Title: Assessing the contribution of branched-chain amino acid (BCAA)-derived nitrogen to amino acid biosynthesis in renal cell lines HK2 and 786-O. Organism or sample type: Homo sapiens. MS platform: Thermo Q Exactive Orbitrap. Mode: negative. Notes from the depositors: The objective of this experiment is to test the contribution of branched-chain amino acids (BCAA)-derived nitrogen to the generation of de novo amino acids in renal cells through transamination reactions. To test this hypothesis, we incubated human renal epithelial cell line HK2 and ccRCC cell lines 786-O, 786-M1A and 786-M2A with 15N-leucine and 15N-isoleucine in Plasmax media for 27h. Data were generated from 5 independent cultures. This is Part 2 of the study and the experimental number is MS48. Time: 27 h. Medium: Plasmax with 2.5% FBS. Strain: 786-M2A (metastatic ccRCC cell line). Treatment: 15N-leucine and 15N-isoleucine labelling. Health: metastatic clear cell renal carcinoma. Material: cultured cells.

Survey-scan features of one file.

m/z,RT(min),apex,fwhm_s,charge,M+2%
314.930,11.13,5.8e4,28,-,-
128.035,11.15,9.9e5,10,-,-
231.023,11.15,1.4e5,18,-,-
343.090,11.15,9.8e4,10,-,-
172.142,11.15,7.9e4,57,-,-
391.907,11.15,5.9e4,26,-,-
313.984,11.17,6.5e4,20,-,-
197.957,11.17,5.2e4,16,-,-
129.092,11.20,6.1e5,23,-,-
146.965,11.22,4.1e5,14,-,-
164.035,11.22,2.5e5,55,-,-
404.104,11.22,1.7e5,19,1,-
104.035,11.22,1.6e5,24,-,-
341.108,11.22,6.8e4,28,-,-
154.037,11.24,1.1e5,28,-,-
78.959,11.24,1.0e5,11,-,-
332.859,11.24,8.3e4,26,-,-
274.880,11.24,7.3e4,29,-,-
154.027,11.26,3.1e5,19,-,-
198.954,11.26,1.4e5,80,-,-
122.985,11.26,1.1e5,20,-,-
143.915,11.26,1.0e5,40,-,-
168.043,11.26,5.9e4,16,-,-
182.058,11.28,7.6e5,23,1,-
76.970,11.28,3.5e5,42,-,-
154.062,11.28,2.9e5,38,-,-
155.946,11.28,1.7e5,25,-,-
152.011,11.28,1.2e5,20,-,-
240.143,11.28,9.9e4,61,-,-
118.051,11.28,8.9e4,39,-,-
219.166,11.28,7.6e4,20,-,-
330.861,11.28,7.4e4,25,-,-
173.957,11.30,8.7e5,42,1,-
103.999,11.30,5.3e5,10,-,-
96.977,11.30,3.7e5,29,-,-
334.125,11.30,3.7e5,10,1,-
233.924,11.30,2.5e5,24,-,-
234.921,11.30,1.9e5,23,-,-
159.066,11.30,1.0e5,73,-,-
126.905,11.30,7.9e4,32,-,-
